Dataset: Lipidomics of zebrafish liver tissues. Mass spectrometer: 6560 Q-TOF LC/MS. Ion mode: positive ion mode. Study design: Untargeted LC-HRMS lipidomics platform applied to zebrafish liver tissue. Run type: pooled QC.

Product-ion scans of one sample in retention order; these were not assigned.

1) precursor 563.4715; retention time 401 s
mz = [80.1021,97.1004,211.2045,237.1105,247.2429,251.1979,252.2668,264.2670,280.2620,282.2787,313.2703,403.9859,546.5271,563.4659]
intensity = [0.034,0.022,0.020,0.075,0.030,0.031,0.182,0.979,0.020,0.073,0.070,0.036,0.047,1.000]

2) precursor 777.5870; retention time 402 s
mz = [67.0557,95.0869,161.0919,183.1117,184.0714,185.0768,186.0777,342.0149,371.1010,385.2741,386.2745,387.2824,390.2708,392.2898,393.2933,394.2909,508.2778,613.4833,636.5474,637.5555,637.6155,718.4633]
intensity = [0.148,0.193,0.085,0.046,0.341,0.053,0.178,0.061,0.088,1.000,0.930,0.115,0.050,0.578,0.994,0.046,0.125,0.104,0.431,0.203,0.048,0.048]

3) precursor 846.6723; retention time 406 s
mz = [86.0947,109.0999,184.0727,186.0801,705.5800,788.6163,789.6190]
intensity = [0.049,0.025,0.845,0.029,0.148,1.000,0.193]

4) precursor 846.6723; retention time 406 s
mz = [184.0725,475.0056,705.5837,788.6149,789.6206]
intensity = [0.134,0.033,0.066,1.000,0.143]

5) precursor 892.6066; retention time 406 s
mz = [184.0716,208.0296,237.0789,355.0698,545.3724,627.5302,751.5226,752.5347,810.5969,811.6019,892.6014]
intensity = [0.100,0.067,0.025,0.036,0.066,0.122,0.155,0.041,1.000,0.192,0.108]

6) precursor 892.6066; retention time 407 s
mz = [74.0461,296.1117,344.0054,488.1483,669.9439,695.4191,751.5262,810.5994,811.6034,892.6018]
intensity = [0.033,0.035,0.053,0.053,0.027,0.018,0.043,0.542,0.223,1.000]

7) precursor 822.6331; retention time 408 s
mz = [83.0862,86.0979,95.0838,104.1082,184.0733,341.2805,510.3861,680.5809,681.5754,763.5397,810.5922,812.5958,822.6360]
intensity = [0.025,0.039,0.037,0.031,1.000,0.034,0.024,0.026,0.173,0.040,0.034,0.035,0.519]

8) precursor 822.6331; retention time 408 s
mz = [67.0520,184.0728,185.0756,612.5779,642.5867,681.5779,682.5731,763.5353,807.6499,810.6022,822.6302]
intensity = [0.037,0.409,0.028,0.026,0.062,0.305,0.043,0.014,0.015,0.050,1.000]

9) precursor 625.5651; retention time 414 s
mz = [83.0839,109.0994,184.0728,221.0825,252.2379,264.2400,311.2610,314.2796,325.2725,326.2774,327.2885,328.2917,337.2732,338.2764,339.2873,340.2917,354.3073,357.3004,358.2991,590.5228,591.5254,608.5343]
intensity = [0.037,0.042,0.055,0.070,0.106,0.061,0.043,0.096,0.398,0.250,0.333,0.266,0.229,0.267,0.346,0.598,0.064,0.061,0.039,1.000,0.108,0.048]

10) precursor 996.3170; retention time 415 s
mz = [73.0465,74.0452,147.0645,221.0797,223.0632,267.0005,281.0509,297.0825,341.0178,355.0706,355.3283,356.0739,371.1021,372.1019,429.0898,430.0886,445.1205,446.1198,503.1060,504.1087,519.1373,550.0278]
intensity = [0.066,0.046,0.086,0.038,0.063,0.040,0.263,0.063,0.269,0.688,0.031,0.081,1.000,0.086,0.677,0.124,0.555,0.089,0.115,0.050,0.054,0.025]

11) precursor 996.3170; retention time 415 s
mz = [83.0845,224.0661,281.0494,297.0812,341.0189,355.0690,371.1015,372.0988,429.0887,430.0841,445.1201,446.1216,503.1062,519.1387,996.3088]
intensity = [0.034,0.033,0.127,0.034,0.103,0.308,1.000,0.063,0.164,0.043,0.452,0.114,0.033,0.123,0.506]

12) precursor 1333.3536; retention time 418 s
mz = [147.0662,207.0287,221.0837,266.9949,281.0516,295.1036,341.0152,342.0453,355.0693,369.1204,370.1204,373.0781,415.0287,429.0868,430.0266,430.0891,503.1025,577.1263,651.0949,651.1505,669.5358]
intensity = [0.107,0.064,0.233,0.074,0.573,0.349,0.031,0.039,0.813,0.205,0.085,0.075,0.021,1.000,0.066,0.081,0.218,0.105,0.022,0.030,0.046]

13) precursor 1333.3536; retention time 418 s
mz = [73.0438,221.0829,281.0495,295.1042,355.0702,356.0604,369.1199,429.0889,430.0877,503.1047,504.0988,504.7076,577.1359,578.1210,651.1425,725.1489]
intensity = [0.347,0.287,0.726,0.333,0.854,0.055,0.104,1.000,0.066,0.772,0.076,0.045,0.032,0.079,0.067,0.054]

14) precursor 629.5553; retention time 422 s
mz = [67.0527,175.1098,218.1954,263.2343,264.2679,271.1694,273.2552,283.2846,316.2770,345.2791,383.3254,411.3438,416.2562,475.4475,573.5198,594.5417,611.5405,629.5513]
intensity = [0.232,0.091,0.109,0.149,0.213,0.077,0.066,0.064,0.105,0.141,0.044,0.142,0.158,0.050,0.083,0.081,0.133,1.000]

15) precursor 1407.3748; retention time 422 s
mz = [73.0467,207.0379,208.0283,221.0835,281.0519,295.1016,341.0203,355.0696,355.2608,369.1237,415.0250,429.0884,430.0846,503.1058,504.1080,577.1274,651.1445,1068.1554]
intensity = [0.048,0.035,0.052,0.272,0.786,0.207,0.047,1.000,0.025,0.231,0.048,0.894,0.029,0.367,0.083,0.061,0.038,0.042]

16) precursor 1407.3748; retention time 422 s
mz = [60.0647,147.0673,207.0332,221.0811,281.0510,295.1024,296.1099,341.0135,355.0699,356.0741,369.1156,429.0893,430.0879,503.1046,504.1085,576.9723,577.1246,593.1516,651.1351,725.1620,799.1929,1169.2839]
intensity = [0.110,0.073,0.049,0.093,0.156,0.281,0.029,0.065,1.000,0.056,0.140,0.691,0.180,0.722,0.222,0.100,0.356,0.105,0.074,0.085,0.088,0.108]

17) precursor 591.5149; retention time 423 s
mz = [60.0637,67.0520,71.0854,95.0840,109.0994,121.1001,163.0964,177.0933,179.1793,223.1270,250.2477,251.2494,252.2607,265.2461,313.2749]
intensity = [0.835,0.291,0.562,0.948,0.625,1.000,0.377,0.839,0.394,0.326,0.385,0.211,0.307,0.245,0.230]

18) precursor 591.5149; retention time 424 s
mz = [159.0838,177.1615,196.1269,250.2487,253.2542,278.2832,591.5100]
intensity = [0.027,0.042,0.036,0.028,0.043,0.088,1.000]

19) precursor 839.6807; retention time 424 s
mz = [79.0557,86.0963,107.0831,109.1011,146.9799,184.0725,186.0747,258.2347,293.2603,361.0662,561.4496,642.6129,656.5661,660.6276,698.6362,780.5574,822.6765]
intensity = [0.028,0.037,0.023,0.075,0.034,1.000,0.027,0.033,0.040,0.032,0.027,0.035,0.040,0.039,0.023,0.216,0.062]

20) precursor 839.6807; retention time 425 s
mz = [86.0935,98.9806,104.1050,146.9824,184.0717,185.0738,232.2135,257.2232,285.0424,358.0644,360.0672,611.4622,641.6053,654.5524,656.5662,659.6110,780.5578,821.6551,822.6810,822.7269]
intensity = [0.082,0.082,0.046,0.094,1.000,0.081,0.129,0.039,0.050,0.051,0.027,0.041,0.161,0.035,0.040,0.153,0.044,0.122,0.128,0.056]

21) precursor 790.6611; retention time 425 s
mz = [124.9977,129.0662,184.0723,185.0743,186.0783,518.3953,649.5171,773.5696]
intensity = [0.049,0.022,1.000,0.156,0.060,0.026,0.029,0.042]

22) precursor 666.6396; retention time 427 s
mz = [69.0703,71.0834,79.0543,82.0741,121.1003,151.1467,265.2532,293.2821,300.2904,337.2747,339.2886,340.2937,341.0184,367.3203,395.3524,396.3525,630.6150,631.5632,631.6263,632.5670,648.6299,666.6346]
intensity = [0.050,0.114,0.118,0.044,0.048,0.100,0.106,0.052,0.182,0.058,1.000,0.135,0.093,0.838,0.085,0.044,0.048,0.705,0.048,0.150,0.173,0.127]

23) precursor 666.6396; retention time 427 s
mz = [112.1162,290.2575,311.2541,337.2695,339.2886,340.2924,341.0217,342.2991,367.3212,368.3221,371.0960,395.3496,396.3474,429.0893,630.6235,631.5629,632.5703,648.6302,649.5739,649.6310,650.5836,666.6400]
intensity = [0.031,0.033,0.026,0.048,0.841,0.159,0.038,0.053,1.000,0.088,0.059,0.090,0.084,0.064,0.034,0.749,0.246,0.155,0.084,0.050,0.025,0.347]

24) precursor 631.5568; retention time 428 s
mz = [71.0482,81.0680,121.0976,184.0712,260.2355,265.2693,274.2494,323.2963,341.3025,398.1349,614.5797,615.5001,631.5638]
intensity = [0.060,0.080,0.060,0.038,0.062,0.117,0.029,0.018,0.053,0.072,0.092,0.052,1.000]

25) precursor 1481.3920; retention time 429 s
mz = [73.0476,147.0637,207.0298,221.0822,281.0475,295.1024,355.0690,369.1205,370.1182,415.0304,429.0877,430.0892,503.1036,577.1179,599.5012,600.4996,601.5219,602.5139,628.5386,654.5522,655.5574,823.6694]
intensity = [0.062,0.182,0.120,0.328,0.428,0.208,1.000,0.285,0.067,0.055,0.922,0.051,0.436,0.105,0.141,0.052,0.160,0.046,0.154,0.055,0.049,0.114]

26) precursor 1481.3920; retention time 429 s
mz = [221.0811,281.0512,295.1014,341.0151,355.0674,356.0685,369.1189,415.0299,429.0876,445.1232,503.1042,504.1086,504.3723,600.5056,601.5264,602.5085,603.5161,625.5167,627.5310,628.5263,629.5118,725.1584]
intensity = [0.351,0.470,0.215,0.334,1.000,0.159,0.152,0.145,0.569,0.069,0.846,0.086,0.127,0.124,0.081,0.156,0.239,0.078,0.230,0.145,0.102,0.094]

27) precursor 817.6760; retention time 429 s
mz = [184.0723,185.0746,186.0780,356.0685,429.0831,637.6271,654.6354,655.6401]
intensity = [1.000,0.124,0.096,0.025,0.021,0.039,0.027,0.036]

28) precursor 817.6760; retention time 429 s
mz = [86.0941,184.0429,184.0722,185.0765,186.0783,355.0660,357.0703,429.0912,430.0941,602.5284,616.4734,647.5017,655.6394,656.6371,676.5386]
intensity = [0.083,0.171,1.000,0.232,0.029,0.061,0.040,0.086,0.080,0.032,0.032,0.026,0.143,0.028,0.047]

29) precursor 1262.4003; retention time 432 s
mz = [207.0293,221.0835,295.1042,307.0594,341.0139,342.0155,355.0675,356.0573,371.1049,372.0992,429.0863,445.1167,503.1035,504.1017,519.1378,577.1194,608.9944,634.1827,802.1718,848.6568,864.6992,1101.2145]
intensity = [0.416,0.366,0.317,0.139,0.146,0.081,1.000,0.171,0.712,0.122,0.718,0.359,0.438,0.398,0.091,0.070,0.114,0.105,0.170,0.127,0.117,0.070]

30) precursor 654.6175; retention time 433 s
mz = [60.0425,69.0690,74.0494,97.0627,225.2173,265.2506,282.0517,282.2738,299.2511,300.2883,311.2966,313.2754,327.2890,339.2851,355.3207,355.4051,367.3221,395.3539,619.5640,620.5719,636.6255,637.5698]
intensity = [0.082,0.047,0.065,0.178,0.049,0.060,0.055,0.065,0.199,0.058,0.060,0.190,0.811,0.141,0.070,0.122,0.469,0.258,1.000,0.236,0.125,0.045]

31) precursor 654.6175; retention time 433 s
mz = [95.0870,266.9992,296.2888,299.2562,313.2718,327.2910,339.2883,341.3032,355.3228,367.3207,381.3474,395.3492,401.9839,430.0927,619.5648,620.5703,636.6182,637.6252]
intensity = [0.089,0.144,0.046,0.216,0.055,0.199,0.110,0.201,0.233,0.268,0.029,0.385,0.103,0.099,1.000,0.324,0.050,0.077]

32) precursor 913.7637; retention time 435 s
mz = [73.0454,94.0722,213.1476,264.2441,280.2339,333.2370,550.4851,576.5068,599.4998,600.5074,613.4850,614.4752,615.4965,616.5048,617.5011,618.5142,620.4644,642.5167,648.5075,878.7288,879.7400,896.7418]
intensity = [0.167,0.131,0.124,0.121,0.130,0.121,0.173,0.177,0.337,0.697,0.122,0.179,0.227,1.000,0.203,0.338,0.136,0.115,0.207,0.220,0.159,0.215]

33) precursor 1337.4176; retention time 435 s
mz = [221.0829,281.0525,282.0498,341.0136,355.0676,356.0712,370.1185,371.1018,372.0995,429.0903,430.0911,431.0917,444.9631,445.1197,447.1148,503.1057,505.1010,566.0632,578.1270,579.1095,641.0726,890.2458]
intensity = [0.731,0.366,0.155,0.193,0.810,0.201,0.087,0.842,0.202,1.000,0.149,0.125,0.098,0.406,0.175,0.117,0.104,0.102,0.101,0.086,0.107,0.112]

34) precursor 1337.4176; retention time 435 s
mz = [163.0919,221.0842,266.9968,281.0500,295.1021,327.9692,341.0222,355.0683,356.0713,357.0659,369.1147,371.1017,372.1016,401.9796,429.0889,430.0901,445.1210,504.1076,577.1290,667.1727,742.4738,949.1851]
intensity = [0.112,0.439,0.302,0.517,0.169,0.291,0.376,1.000,0.263,0.178,0.392,0.469,0.234,0.235,0.605,0.242,0.212,0.232,0.122,0.210,0.304,0.160]

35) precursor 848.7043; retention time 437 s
mz = [60.0449,105.1078,128.0621,184.0726,185.0757,195.1174,219.1749,221.0829,297.0998,342.0176,355.0723,508.4717,532.4506,535.4704,536.4702,549.4590,564.5058,573.4786,575.4929,593.5021,848.6936]
intensity = [0.120,0.027,0.052,0.167,0.040,0.076,0.095,0.095,0.115,0.050,0.092,0.064,0.038,0.087,0.115,0.088,0.083,0.102,0.144,0.130,1.000]

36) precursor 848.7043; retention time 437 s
mz = [184.0739,217.1958,295.1070,296.1067,326.9641,369.0841,369.3484,370.1247,371.1192,422.4068,548.4761,549.4439,550.4957,575.4515,577.4871,583.4675,593.4438,830.5577,848.6965]
intensity = [0.050,0.055,0.033,0.086,0.063,0.019,0.088,0.112,0.063,0.018,0.059,0.041,0.047,0.020,0.103,0.033,0.029,0.075,1.000]

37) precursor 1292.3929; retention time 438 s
mz = [100.1110,224.0652,282.0520,297.0804,318.6963,341.0213,355.0676,371.1010,372.0941,415.0357,429.0848,445.1174,446.1132,503.1041,519.1397,551.0931,593.1439,741.1860,815.2170,837.6877,839.6942,912.6730]
intensity = [0.108,0.078,0.039,0.099,0.045,0.125,0.593,1.000,0.092,0.093,0.292,0.738,0.124,0.276,0.217,0.054,0.053,0.051,0.063,0.108,0.065,0.061]

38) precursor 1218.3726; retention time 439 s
mz = [73.0450,267.9917,281.0495,341.0136,341.0563,355.0693,355.7856,357.0645,371.1010,415.0331,429.0916,430.0869,445.1161,446.1200,503.1083,503.5611,565.0409,713.0931,863.1319,1085.1938]
intensity = [0.201,0.024,0.258,0.240,0.060,1.000,0.047,0.127,0.609,0.047,0.309,0.211,0.357,0.149,0.053,0.056,0.092,0.047,0.022,0.028]

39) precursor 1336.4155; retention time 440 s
mz = [73.0473,221.0837,222.0843,355.0606,357.0657,371.0952,415.0318,429.0859,430.0900,445.1214,503.1126,504.1089,519.1257,534.9799,639.0494,659.6201,769.1646,814.1390,829.1756,889.2188,983.0286,1035.1719]
intensity = [0.592,0.526,0.133,0.325,0.078,0.188,0.296,1.000,0.117,0.092,0.595,0.065,0.198,0.083,0.269,0.074,0.072,0.098,0.085,0.050,0.071,0.091]

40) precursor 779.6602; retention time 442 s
mz = [165.0919,179.1050,184.0708,205.1212,263.2724,349.2690,351.2865,429.3730,430.3738,540.4204,779.6550]
intensity = [1.000,0.125,0.041,0.025,0.109,0.073,0.032,0.053,0.028,0.041,0.197]

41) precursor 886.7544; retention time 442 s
mz = [71.0866,135.1182,152.1716,203.1505,270.3196,291.2105,573.4863,575.4938,587.4656,589.4824,599.5043,603.5369,613.4785,615.4915,623.5012,642.5261,722.5771,828.5455,851.7029,869.7190,870.7314,886.7487]
intensity = [0.308,0.346,0.254,0.273,0.109,0.138,0.198,0.113,0.337,0.193,0.374,0.198,0.400,0.279,0.249,0.165,0.107,0.124,0.160,0.446,0.330,1.000]

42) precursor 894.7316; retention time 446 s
mz = [189.1297,297.0764,551.4996,577.5131,598.7387,858.7515,877.6896,894.7238]
intensity = [0.022,0.052,0.014,0.022,0.009,0.022,0.011,1.000]

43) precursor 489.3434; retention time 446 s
mz = [489.2057,489.2962,489.3394]
intensity = [0.036,0.178,1.000]

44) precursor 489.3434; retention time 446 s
mz = [327.0049,489.3380]
intensity = [0.065,1.000]

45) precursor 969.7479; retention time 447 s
mz = [199.1469,234.0868,267.2096,349.2742,351.2282,623.5507,687.4857,692.4723,934.7946,952.7480,969.7363]
intensity = [0.129,0.047,0.093,0.041,0.027,0.107,0.080,0.097,0.116,0.104,1.000]

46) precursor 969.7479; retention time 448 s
mz = [197.1323,271.3239,338.2802,356.0587,376.2316,571.4656,623.4758,625.4996,642.4525,654.5640,673.4285,934.7910,969.7495]
intensity = [0.158,0.034,0.056,0.112,0.049,0.024,0.039,0.072,0.035,0.056,0.039,0.052,1.000]

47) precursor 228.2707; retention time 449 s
mz = [175.1470,228.2673]
intensity = [0.107,1.000]

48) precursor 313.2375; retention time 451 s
mz = [62.0602,272.2576,313.2335]
intensity = [0.258,0.037,1.000]

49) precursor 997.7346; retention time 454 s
mz = [371.1033,511.2225,521.4559,669.4785,915.6835,963.8473,997.7278]
intensity = [0.167,0.085,0.184,0.052,0.018,0.070,1.000]

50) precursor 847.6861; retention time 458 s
mz = [148.0650,184.0720,251.0926,357.0667,847.6832]
intensity = [0.163,0.119,0.091,0.094,1.000]

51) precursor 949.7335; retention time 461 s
mz = [84.0875,162.1326,201.1257,299.1995,602.5206,604.5200,633.5796,634.5214,649.5737,707.5752,792.6531,914.8274,932.7648,933.7661,949.7257]
intensity = [0.206,0.168,0.226,0.051,0.059,0.049,0.069,0.049,0.037,0.090,0.074,0.079,0.083,0.034,1.000]

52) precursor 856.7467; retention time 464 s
mz = [184.0717,187.1442,211.1476,261.2239,286.2255,325.2777,519.1407,537.4868,538.4910,557.4558,559.4664,562.1038,562.4927,564.5056,575.5555,583.4843,585.4944,611.4954,839.7087,856.7404]
intensity = [0.154,0.042,0.096,0.146,0.151,0.056,0.054,0.181,0.091,0.086,0.054,0.064,0.094,0.126,0.022,0.088,0.041,0.055,0.207,1.000]

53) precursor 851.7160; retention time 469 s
mz = [371.1179,431.2280,577.5075,587.1500,851.7098]
intensity = [0.016,0.067,0.019,0.143,1.000]

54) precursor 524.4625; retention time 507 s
mz = [105.0695,105.1066,123.1130,132.0917,144.0921,145.1024,173.1274,175.1106,211.1494,212.1539,213.1669,226.1653,253.1980,268.2139,327.1989,506.4909,507.1872]
intensity = [1.000,0.031,0.166,0.394,0.408,0.604,0.190,0.106,0.138,0.060,0.112,0.252,0.106,0.146,0.135,0.259,0.226]

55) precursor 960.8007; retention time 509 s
mz = [270.3163,291.2086,298.3470,299.3547,605.5566,611.5026,617.5101,633.5857,659.5941,661.6147,663.6249,717.5684,793.4347,943.8803]
intensity = [0.021,0.035,1.000,0.088,0.111,0.025,0.042,0.074,0.061,0.048,0.103,0.027,0.032,0.035]

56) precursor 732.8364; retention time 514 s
mz = [71.0849,72.0873,83.0831,120.9938,125.0567,133.0838,184.0755,189.0887,191.1095,237.1517,301.2960,349.2661,369.3528,547.3358,551.3403,592.5373,714.4868,732.8320]
intensity = [0.363,0.160,0.109,0.194,0.216,0.072,0.137,0.101,0.026,0.050,0.061,0.036,0.133,0.113,0.105,0.055,0.045,1.000]

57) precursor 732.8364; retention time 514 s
mz = [73.0272,115.0753,120.9945,122.9908,125.1334,141.1597,184.0736,269.1525,294.9529,483.2709,483.3236,715.5269,716.4209,732.8296]
intensity = [0.109,0.038,0.070,0.053,0.031,0.037,0.122,0.095,0.078,0.044,0.041,0.034,0.021,1.000]

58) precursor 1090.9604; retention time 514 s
mz = [177.1619,177.7974,199.1454,215.1764,255.2128,347.2644,537.4434,705.5696,803.6005,1026.6074,1073.9258,1090.9520]
intensity = [0.362,0.086,0.241,0.152,0.163,0.182,0.089,0.211,0.100,0.215,0.159,1.000]

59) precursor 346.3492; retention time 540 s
mz = [91.0518,232.1445,266.1491,329.2348,346.3489]
intensity = [0.419,0.062,0.155,0.067,1.000]

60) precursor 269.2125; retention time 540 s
mz = [81.0691,85.1006,107.0872,119.0844,137.0944,157.1010,187.1499]
intensity = [0.937,0.633,0.667,0.642,0.307,0.454,1.000]
